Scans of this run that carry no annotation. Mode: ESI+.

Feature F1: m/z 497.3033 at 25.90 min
479.279;29
461.283;30
416.223;20
408.235;20
323.202;32
295.204;25
279.176;51
251.177;25
240.175;34
229.159;30
221.109;17
195.102;33
193.090;20
187.153;19
187.076;29
182.079;18
166.052;40
165.961;18
165.102;31
165.064;44
164.068;45
143.083;100
140.072;42
139.081;84
138.054;19
132.089;19
116.049;32
115.084;31

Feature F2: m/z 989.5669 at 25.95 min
477.272;100
442.244;36
371.244;28
335.128;26
331.128;26
293.131;26
256.133;27
251.191;27
243.139;33
231.169;44
231.111;36
229.151;34
213.089;41
211.151;46
201.125;37
189.133;39
165.066;84
164.060;24
148.037;30
147.121;31
145.098;27
145.062;38
133.059;26
123.119;28
121.064;25
109.101;60
83.048;34
81.068;27

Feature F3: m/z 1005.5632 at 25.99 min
495.276;45
477.289;50
459.275;61
448.252;35
321.185;32
303.163;33
301.137;55
277.121;83
260.197;40
254.119;31
237.157;79
234.094;40
231.171;69
229.152;33
227.145;47
205.103;85
204.099;34
201.960;42
197.128;36
195.083;100
192.063;43
183.086;44
176.981;32
169.063;30
165.075;79
139.083;66
121.059;30
100.041;34

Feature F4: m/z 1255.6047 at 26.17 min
845.365;5
801.208;3
730.261;6
676.796;6
621.259;4
530.206;22
494.255;5
459.128;100
449.141;16
448.155;8
434.222;4
433.151;6
431.127;8
420.156;3
406.104;5
405.102;5
376.088;22
350.099;6
326.148;7
322.073;4
300.192;10
282.163;5
203.135;18
171.109;7
153.094;4
141.099;4
124.120;5
86.096;18

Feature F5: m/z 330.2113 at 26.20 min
183.203;2
179.144;7
134.106;2
133.099;2
120.048;21
118.032;100
117.029;2
105.063;8
103.021;3
95.082;10
86.062;60
78.032;4
69.069;9

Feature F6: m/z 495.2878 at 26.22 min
449.281;17
442.519;18
442.257;22
441.250;25
432.278;16
295.166;30
255.164;17
225.166;18
187.143;32
183.086;30
181.091;53
180.065;18
165.066;100
164.067;16
146.097;16
140.071;17
139.084;94
138.054;17
136.040;16
131.083;20
123.042;33
122.060;29
115.091;24
107.085;36
105.063;17
97.074;22
94.064;17
91.054;34

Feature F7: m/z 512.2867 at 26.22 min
449.259;57
393.182;46
375.203;48
357.203;72
353.186;59
308.123;53
295.207;62
285.170;45
279.173;75
269.182;63
268.208;99
254.200;48
252.176;68
218.048;55
199.083;58
164.032;74
160.117;52
155.086;70
147.111;86
146.070;51
145.065;55
142.045;64
139.086;100
126.018;46
119.044;53
97.065;81
74.059;65
68.049;54

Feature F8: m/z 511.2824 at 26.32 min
464.229;24
430.247;18
420.226;27
392.233;40
384.238;17
375.214;18
356.165;29
352.191;22
311.198;16
301.191;25
293.190;24
292.085;18
283.146;20
251.182;28
246.075;23
213.156;18
201.094;25
177.124;20
167.084;17
166.054;22
165.068;21
164.030;66
143.083;58
129.068;22
109.100;64
105.066;23
100.039;100
69.075;21

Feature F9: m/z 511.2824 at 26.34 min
464.300;30
420.206;43
374.201;37
358.184;33
308.121;50
296.129;36
293.188;100
279.175;64
272.227;55
269.191;46
251.146;49
247.062;30
235.149;53
235.110;35
235.072;33
225.121;35
214.082;30
197.095;44
181.103;61
164.032;35
150.048;35
142.052;36
135.121;46
133.096;45
119.045;40
117.067;42
68.048;50
57.073;57

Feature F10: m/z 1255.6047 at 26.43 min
1063.557;11
768.339;26
657.224;13
601.264;16
558.187;14
548.232;11
530.208;29
520.230;26
477.139;13
459.128;100
455.249;11
449.153;29
445.102;19
435.154;32
431.126;24
387.127;12
371.234;12
354.297;43
350.113;35
348.105;28
338.208;25
321.118;21
300.198;31
293.064;15
203.140;59
139.115;25
138.092;13
70.063;20

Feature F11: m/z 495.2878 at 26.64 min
478.248;56
442.244;64
434.276;34
418.372;22
396.233;25
390.206;25
362.191;38
352.189;27
344.219;33
323.204;22
321.175;22
293.183;30
271.200;31
269.192;82
251.186;70
230.078;24
223.147;61
203.117;31
182.080;97
175.154;39
166.043;37
165.067;58
164.068;100
157.064;49
151.085;73
139.092;40
81.035;56
70.064;56

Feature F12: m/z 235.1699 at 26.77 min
230.733;5
179.111;100
107.087;13
95.081;53
57.071;65

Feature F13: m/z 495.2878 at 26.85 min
460.234;30
416.256;25
360.240;68
346.207;29
329.184;30
307.167;23
293.186;33
280.126;100
269.183;28
262.165;31
248.092;29
242.143;48
200.070;34
183.118;54
167.087;46
165.068;66
164.074;34
140.969;25
139.079;33
137.067;27
135.085;77
122.065;52
121.103;26
121.062;27
107.049;54
105.073;25
97.073;55
93.068;38

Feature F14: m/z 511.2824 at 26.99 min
475.265;29
430.226;29
402.209;29
352.180;63
321.169;42
311.206;74
307.170;31
297.177;36
293.187;28
269.193;47
267.172;39
260.082;34
251.177;75
216.066;29
203.089;36
181.098;31
168.026;37
154.047;31
129.070;35
128.059;60
126.065;40
126.019;31
95.884;29
85.097;30
79.058;100
67.054;60
59.050;33
55.052;34

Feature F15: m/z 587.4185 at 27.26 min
464.142;3
384.458;3
310.223;2
169.117;9
151.108;21
141.123;5
127.109;8
123.985;4
123.116;100
123.076;7
109.104;11
109.063;9
107.089;7
95.084;14
89.065;18
83.056;15
81.068;26
67.055;3

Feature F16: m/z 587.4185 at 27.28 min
268.098;4
268.050;13
165.127;14
147.119;62
141.125;31
127.104;8
123.115;100
109.099;71
109.073;15
103.033;17
91.944;5
86.059;17
71.047;23
56.058;19

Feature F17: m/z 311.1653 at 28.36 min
279.123;5
162.891;4
161.169;3
161.098;100
135.045;74
104.057;3
70.060;13
69.036;4
68.995;2
57.075;9

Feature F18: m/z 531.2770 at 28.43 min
263.126;4
151.114;3
141.127;14
133.063;16
127.110;28
123.115;6
121.101;2
119.086;100
109.101;41
107.085;9
103.052;4
91.056;8
57.073;2

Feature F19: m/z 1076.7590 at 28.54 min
551.089;2
550.095;6
547.703;2
547.067;2
546.489;100
546.363;4
529.213;4
528.720;2
528.491;17
475.413;6
331.029;2
322.274;7
254.199;4
193.159;4
191.179;6
189.171;4
187.138;3
177.161;4
163.163;4
161.131;6
133.058;2
119.086;3
97.096;2
95.085;19
91.057;3
81.072;3
60.041;17
56.048;7

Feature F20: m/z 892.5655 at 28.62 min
581.233;100
525.175;58
472.039;6
471.398;7
469.679;5
469.109;49
393.084;73
337.025;59
295.136;9
258.794;10
256.258;79
239.118;23
239.049;17
213.158;17
164.043;3
147.114;28
145.086;15
119.111;9
119.085;19
57.069;31

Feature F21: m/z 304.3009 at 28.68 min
304.305;59
213.147;6
212.241;82
122.061;12
91.055;100
58.065;23

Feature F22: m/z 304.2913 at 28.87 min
276.070;7
212.234;9
91.053;100
58.065;51

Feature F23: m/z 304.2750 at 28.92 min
276.721;7
256.258;10
212.238;100
91.052;91

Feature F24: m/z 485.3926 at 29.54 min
485.387;5
319.011;10
102.890;6
102.090;24
100.075;100
68.057;27

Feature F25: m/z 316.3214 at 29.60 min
316.325;100
294.701;5
294.663;12

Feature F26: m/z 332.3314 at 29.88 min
240.268;15
91.053;100
58.064;36

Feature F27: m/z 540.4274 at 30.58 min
342.007;6
341.372;3
340.326;75
300.275;22
283.724;5
283.262;100
123.118;20
102.089;14
81.067;34

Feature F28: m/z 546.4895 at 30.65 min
546.495;87
528.493;5
526.561;7
526.514;11
369.335;9
205.182;41
197.101;35
147.114;100
60.046;60

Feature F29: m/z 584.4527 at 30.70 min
340.943;7
340.314;44
284.246;5
283.261;100
276.045;12
102.089;28
81.068;16

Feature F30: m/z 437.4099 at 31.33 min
363.255;5
100.070;26
95.086;100
69.033;21

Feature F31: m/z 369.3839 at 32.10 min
369.389;84
324.818;6
324.322;100

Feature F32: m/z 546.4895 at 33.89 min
546.485;70
528.473;90
429.425;6
428.392;7
369.348;23
275.205;100
95.084;26
89.060;67

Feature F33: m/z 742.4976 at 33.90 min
582.758;11
551.313;21
439.219;14
437.367;7
80.048;100

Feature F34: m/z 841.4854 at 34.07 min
841.479;3
679.419;6
624.233;2
613.270;1
591.276;4
585.246;2
563.497;2
437.203;2
424.732;2
423.712;3
423.185;6
409.180;6
304.996;13
299.255;3
289.197;1
287.341;1
287.185;1
286.989;100
268.980;28
264.995;2
191.831;3
191.131;2
135.117;4
124.935;2
123.115;2
99.112;1
85.119;1
85.098;4

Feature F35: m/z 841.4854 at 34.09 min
577.256;8
571.227;5
563.504;13
452.707;3
451.209;3
423.228;1
423.174;3
401.212;5
305.003;2
301.215;2
299.254;6
288.296;1
286.991;100
268.969;2
264.940;5
163.142;4
149.130;2
135.118;5
124.936;13
121.101;5
111.112;7
111.074;1
97.104;3
95.876;3
95.085;6
81.067;9
58.076;5
57.072;15

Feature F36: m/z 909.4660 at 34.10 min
841.493;47
556.337;9
451.217;14
415.232;15
322.289;5
322.243;12
305.001;24
292.231;5
287.953;15
286.991;100
268.973;39
265.013;10
145.044;35
130.152;15

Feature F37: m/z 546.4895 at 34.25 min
546.490;100
529.620;4
529.436;13
528.765;6
528.468;24
512.106;7
433.226;5
432.378;13
403.906;6
291.240;28
191.186;29
184.057;9
176.150;20

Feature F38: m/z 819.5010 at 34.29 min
562.170;14
543.194;54
264.997;5
120.964;100
71.089;75

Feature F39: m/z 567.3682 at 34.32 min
476.144;11
402.229;11
285.173;17
284.236;4
202.109;78
145.040;5
123.113;5
110.093;22
84.080;100
69.988;16

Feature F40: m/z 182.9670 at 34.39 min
137.963;52
97.967;15
97.943;14
96.937;100

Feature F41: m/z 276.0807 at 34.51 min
276.080;100
244.059;24
193.965;23
101.021;9

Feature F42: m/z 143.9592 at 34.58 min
98.960;72
97.073;100
55.018;19

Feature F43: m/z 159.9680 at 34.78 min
141.951;1
113.973;1
100.931;18
98.115;1
97.968;100
87.921;3
74.950;7
72.936;5
57.048;1
56.942;18

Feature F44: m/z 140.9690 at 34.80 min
122.961;32
113.963;95
108.956;37
100.074;94
98.959;8
97.971;35
95.975;5
81.936;24
80.927;4
72.938;100
72.081;37
67.932;52

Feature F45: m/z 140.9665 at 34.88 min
113.963;19
100.074;11
99.930;20
97.969;10
96.973;32
95.948;11
72.937;100
67.932;16
56.944;6
55.945;53

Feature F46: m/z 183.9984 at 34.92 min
101.948;100
100.934;4
99.932;12
99.043;11
84.963;12
56.939;12

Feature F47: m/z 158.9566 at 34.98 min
140.974;6
113.964;19
112.956;26
99.933;100
96.971;86
72.936;23
71.085;24
55.947;58

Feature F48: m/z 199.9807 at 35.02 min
140.963;26
112.952;100
95.088;30
77.037;19
71.928;10

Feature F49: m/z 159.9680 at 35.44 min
98.950;4
97.968;100
96.964;7
67.055;9
57.073;10
56.942;22

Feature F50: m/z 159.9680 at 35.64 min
141.929;6
129.952;9
100.955;5
97.967;100
97.915;16
72.964;7
72.937;41
56.942;72

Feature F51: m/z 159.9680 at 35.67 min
141.956;2
118.941;3
113.960;3
100.927;11
97.969;100
67.057;9
56.944;14

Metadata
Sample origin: Nocardia sp.
Acquired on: 6530A Q-TOF LC/MS
Latitude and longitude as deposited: 26.59 N, 102.03 W
Strain: CC227C
Project: Mexican Actinobacterial Isolates
